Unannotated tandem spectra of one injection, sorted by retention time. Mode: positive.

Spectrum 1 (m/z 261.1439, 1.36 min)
[84.048/11% 130.051/26% 132.105/34% 133.104/21% 197.044/11% 207.143/10% 215.029/12% 243.227/13% 244.116/52% 261.142/100%]

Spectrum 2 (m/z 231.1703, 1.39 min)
[183.112/23% 231.171/100%]

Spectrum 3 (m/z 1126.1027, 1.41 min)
[188.070/47% 189.073/8% 205.097/100% 206.099/12% 922.011/28% 923.011/5%]

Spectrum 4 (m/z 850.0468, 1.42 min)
[245.932/8% 359.941/7% 543.949/8% 563.960/10% 655.970/7% 675.986/15% 807.997/100% 809.001/38% 810.015/6% 850.051/36%]

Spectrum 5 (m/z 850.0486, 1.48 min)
[299.926/5% 320.928/4% 451.946/6% 615.956/5% 655.948/4% 675.975/6% 695.990/5% 807.994/100% 808.996/10% 850.044/29%]

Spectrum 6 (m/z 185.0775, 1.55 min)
[125.095/13% 125.986/17% 132.976/12% 155.139/8% 167.145/12% 179.978/9% 185.075/100%]

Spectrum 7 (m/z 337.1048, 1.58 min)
[151.090/88% 221.073/43% 223.095/100% 292.075/17% 304.055/72% 311.185/52% 313.145/52%]

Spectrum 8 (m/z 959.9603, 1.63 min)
[247.928/15% 321.002/22% 355.917/21% 503.830/14% 677.967/21% 682.706/13% 683.865/21% 805.991/16% 853.016/13% 957.998/100%]

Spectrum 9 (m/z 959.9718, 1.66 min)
[185.084/13% 300.855/17% 322.918/11% 461.089/12% 677.960/15% 681.244/12% 824.115/14% 957.990/35% 958.054/24% 959.970/100%]

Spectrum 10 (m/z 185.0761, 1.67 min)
[101.045/14% 115.974/12% 116.970/11% 125.980/9% 140.154/10% 160.968/13% 167.140/5% 181.017/8% 185.080/100%]

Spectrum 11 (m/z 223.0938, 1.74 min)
[177.980/73% 209.088/100%]

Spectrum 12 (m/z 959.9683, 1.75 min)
[480.483/37% 537.237/29% 538.030/19% 595.047/19% 601.981/23% 705.305/20% 877.132/22% 897.042/15% 957.981/91% 959.967/100%]

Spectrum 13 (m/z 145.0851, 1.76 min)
[85.050/11% 121.965/44% 145.084/100%]

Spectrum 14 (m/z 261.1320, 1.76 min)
[130.050/100% 145.984/51% 151.999/72% 189.048/82% 205.098/80% 209.148/62% 225.110/53% 243.147/66%]

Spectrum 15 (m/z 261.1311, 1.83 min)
[111.117/21% 117.073/13% 129.102/14% 139.109/14% 141.054/9% 145.084/19% 188.068/16% 225.151/13% 245.107/24% 261.128/100%]

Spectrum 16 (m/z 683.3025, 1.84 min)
[222.092/18% 250.095/20% 251.143/31% 285.116/100% 298.140/27% 311.186/26% 317.026/22% 332.960/20% 590.107/20% 597.947/37%]

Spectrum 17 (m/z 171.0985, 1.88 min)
[148.017/12% 149.024/2% 150.013/6% 167.021/5% 171.097/100%]

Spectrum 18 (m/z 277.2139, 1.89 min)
[99.988/44% 120.081/100% 149.021/70% 191.093/62% 204.968/73% 215.178/65% 233.134/79% 234.127/45% 273.900/63% 277.217/73%]

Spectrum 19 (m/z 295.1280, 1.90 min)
[120.084/28% 136.070/14% 150.058/11% 166.089/100% 213.216/10% 219.200/10% 245.215/10% 257.251/10% 293.093/12% 295.132/72%]

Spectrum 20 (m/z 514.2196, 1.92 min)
[102.056/65% 148.058/58% 183.115/29% 211.113/24% 235.089/100% 236.090/21% 282.993/20% 298.138/35% 299.135/29% 464.188/20%]

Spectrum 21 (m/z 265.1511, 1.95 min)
[120.081/49% 127.115/13% 135.113/20% 153.125/19% 167.143/17% 265.151/100%]

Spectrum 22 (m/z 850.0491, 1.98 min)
[259.944/4% 319.939/5% 440.969/4% 452.931/5% 543.952/5% 563.952/7% 675.983/18% 807.999/100% 809.003/15% 850.047/48%]

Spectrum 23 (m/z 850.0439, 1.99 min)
[175.989/8% 245.944/10% 451.963/9% 543.972/9% 675.985/17% 676.972/8% 808.005/100% 809.016/20% 809.993/7% 850.056/35%]

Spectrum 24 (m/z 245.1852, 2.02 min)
[86.093/16% 95.090/18% 132.027/5% 171.082/13% 185.075/5% 205.196/10% 221.001/14% 227.199/15% 243.131/13% 245.188/100%]

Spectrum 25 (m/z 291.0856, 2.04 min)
[124.089/28% 139.042/100% 146.046/28% 163.010/34% 172.054/26% 179.070/27% 189.051/34% 251.145/29% 273.075/27% 291.089/97%]

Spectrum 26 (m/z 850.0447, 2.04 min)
[173.995/7% 299.930/9% 431.948/5% 462.022/6% 563.966/5% 655.963/8% 675.996/11% 807.996/100% 809.008/22% 850.054/44%]

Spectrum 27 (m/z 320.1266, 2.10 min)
[132.083/22% 171.100/100% 173.141/20% 188.072/25% 189.068/17% 201.120/18% 205.090/22% 249.151/20% 277.095/20% 286.176/27%]

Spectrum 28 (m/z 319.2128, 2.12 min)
[171.097/100% 185.081/21% 189.085/18% 207.098/20% 207.203/21% 210.063/17% 215.154/19% 249.146/18% 263.142/21% 282.102/21%]

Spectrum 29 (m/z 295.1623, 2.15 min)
[86.097/15% 132.094/15% 136.074/86% 137.075/15% 208.991/18% 218.049/18% 255.226/16% 260.099/13% 293.107/21% 295.161/100%]

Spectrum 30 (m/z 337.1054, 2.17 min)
[103.054/100% 130.049/64% 150.065/56% 176.148/71% 217.134/79% 309.901/70% 313.175/52% 314.056/57% 335.175/56% 335.230/74%]

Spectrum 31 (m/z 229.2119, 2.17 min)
[97.991/46% 163.130/43% 169.121/38% 193.139/100%]

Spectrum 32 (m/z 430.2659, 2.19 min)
[133.060/13% 185.128/17% 227.178/19% 246.141/100% 253.191/20% 298.184/17% 298.207/30% 326.198/14% 415.195/14% 430.266/51%]

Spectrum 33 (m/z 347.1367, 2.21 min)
[140.040/28% 153.058/52% 166.082/40% 185.084/100% 214.119/33% 215.098/22% 233.102/26% 283.185/33% 293.212/24% 328.188/47%]

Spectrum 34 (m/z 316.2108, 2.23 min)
[90.058/12% 128.106/9% 149.060/10% 183.088/13% 209.083/24% 253.141/9% 263.091/11% 281.100/11% 281.184/11% 316.211/100%]

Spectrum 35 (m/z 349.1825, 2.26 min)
[154.063/5% 185.081/46% 186.087/11% 204.132/5% 212.122/5% 224.066/7% 227.201/7% 251.154/7% 327.162/6% 349.183/100%]

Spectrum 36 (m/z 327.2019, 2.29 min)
[127.040/18% 157.095/15% 177.109/38% 187.084/22% 229.155/24% 244.213/15% 267.154/21% 312.125/17% 325.227/27% 327.198/100%]

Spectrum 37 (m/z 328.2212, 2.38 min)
[99.083/25% 111.081/18% 118.089/22% 136.075/65% 169.136/63% 197.141/31% 211.103/16% 213.155/27% 299.100/23% 328.221/100%]

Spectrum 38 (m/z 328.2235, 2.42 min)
[89.063/25% 118.086/26% 146.990/17% 197.126/30% 210.071/15% 211.144/15% 239.150/20% 285.276/15% 312.117/21% 328.221/100%]

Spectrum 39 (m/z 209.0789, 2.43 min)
[109.099/100% 191.113/63% 203.066/93%]

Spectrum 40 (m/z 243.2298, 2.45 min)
[102.091/30% 123.076/14% 143.104/18% 161.139/19% 171.102/15% 181.089/13% 207.141/36% 225.150/16% 227.087/18% 243.228/100%]

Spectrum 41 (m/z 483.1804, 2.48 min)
[166.998/7% 181.086/9% 188.101/10% 247.121/6% 295.041/6% 297.155/7% 453.192/10% 460.243/7% 481.260/52% 483.178/100%]

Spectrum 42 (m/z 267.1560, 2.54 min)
[159.079/29% 161.097/20% 183.096/12% 190.059/9% 198.111/10% 203.070/14% 219.096/17% 231.101/9% 249.113/93% 267.154/100%]

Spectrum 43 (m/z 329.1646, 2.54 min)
[107.050/56% 165.081/40% 167.076/26% 171.147/71% 173.058/43% 175.037/60% 199.143/48% 215.068/31% 233.115/100% 327.090/27%]

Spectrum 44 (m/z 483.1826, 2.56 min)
[148.061/3% 159.088/2% 180.090/3% 189.124/2% 191.121/2% 235.075/3% 267.110/3% 267.155/2% 481.266/22% 483.188/100%]

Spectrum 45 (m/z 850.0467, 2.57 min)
[236.958/9% 299.927/5% 359.945/6% 431.940/6% 563.960/5% 583.968/7% 675.972/16% 807.993/100% 809.003/14% 850.037/23%]

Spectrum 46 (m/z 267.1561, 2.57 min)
[86.098/5% 159.090/5% 187.073/5% 208.103/6% 228.238/4% 249.106/26% 249.148/11% 251.159/5% 261.109/4% 267.157/100%]

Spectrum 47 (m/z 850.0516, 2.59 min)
[227.925/7% 234.963/7% 359.963/5% 451.952/8% 483.998/6% 563.962/11% 675.993/23% 808.003/100% 809.007/17% 850.055/41%]

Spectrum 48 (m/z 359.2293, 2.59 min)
[163.069/37% 170.120/34% 201.123/54% 207.099/33% 221.116/28% 228.130/99% 245.128/42% 247.070/30% 342.199/33% 359.224/100%]

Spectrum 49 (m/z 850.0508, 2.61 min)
[227.927/15% 228.908/11% 245.935/6% 248.921/8% 266.918/6% 675.971/15% 695.975/9% 808.000/100% 809.007/23% 850.049/44%]

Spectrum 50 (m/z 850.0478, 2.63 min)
[228.918/7% 236.962/7% 319.932/11% 523.963/7% 561.960/9% 675.979/25% 808.004/100% 809.001/19% 810.020/7% 850.045/21%]

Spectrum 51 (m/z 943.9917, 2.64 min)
[177.094/10% 297.110/17% 320.059/12% 346.137/7% 365.186/8% 568.990/7% 573.200/9% 687.159/9% 915.286/10% 943.994/100%]

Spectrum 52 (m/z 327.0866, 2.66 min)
[109.067/20% 173.058/19% 175.038/61% 176.042/32% 211.102/32% 237.091/21% 325.164/62% 325.203/21% 325.264/29% 327.089/100%]

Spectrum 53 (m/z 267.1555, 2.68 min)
[157.095/4% 169.069/5% 187.075/5% 189.088/3% 217.083/7% 218.097/3% 249.111/59% 250.118/14% 265.163/3% 267.155/100%]

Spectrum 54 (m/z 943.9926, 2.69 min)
[123.045/17% 156.073/12% 249.115/17% 299.085/15% 349.059/16% 351.107/13% 397.210/19% 415.084/20% 439.215/15% 943.997/100%]

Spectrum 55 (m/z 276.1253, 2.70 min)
[86.008/76% 107.063/79% 130.945/58% 174.973/79% 213.098/77% 233.132/41% 254.031/100% 254.148/71% 258.119/80%]

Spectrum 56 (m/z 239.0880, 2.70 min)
[83.082/18% 84.084/21% 123.121/21% 137.134/15% 167.048/15% 177.111/22% 181.046/15% 195.100/21% 220.101/22% 239.084/100%]

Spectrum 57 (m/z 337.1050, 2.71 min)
[248.145/17% 249.108/18% 252.003/21% 280.119/19% 281.006/16% 313.193/21% 329.200/35% 332.151/17% 335.148/16% 337.100/100%]

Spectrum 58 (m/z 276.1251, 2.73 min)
[143.069/84% 151.051/98% 169.118/90% 175.115/94% 181.123/100% 212.112/89% 213.107/90% 215.125/97% 257.247/87% 260.141/77%]

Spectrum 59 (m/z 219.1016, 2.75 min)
[95.048/12% 110.075/21% 113.963/21% 165.123/10% 173.095/17% 174.095/11% 189.099/12% 201.092/11% 201.149/14% 219.099/100%]

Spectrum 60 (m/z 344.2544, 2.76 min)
[129.090/25% 181.047/56% 183.060/58% 199.057/51% 213.157/100% 293.168/25% 310.181/26% 311.191/25% 342.230/28% 344.252/54%]

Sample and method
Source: Homo sapiens
Instrument: maXis
Preparation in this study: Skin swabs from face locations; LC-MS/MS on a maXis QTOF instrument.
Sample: time: day 14, 4 hours after use; treatment: Colgate facial cleanser; material: facial skin swab
Title: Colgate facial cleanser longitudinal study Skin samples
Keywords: Facial cleanser, skin, temporal
MassIVE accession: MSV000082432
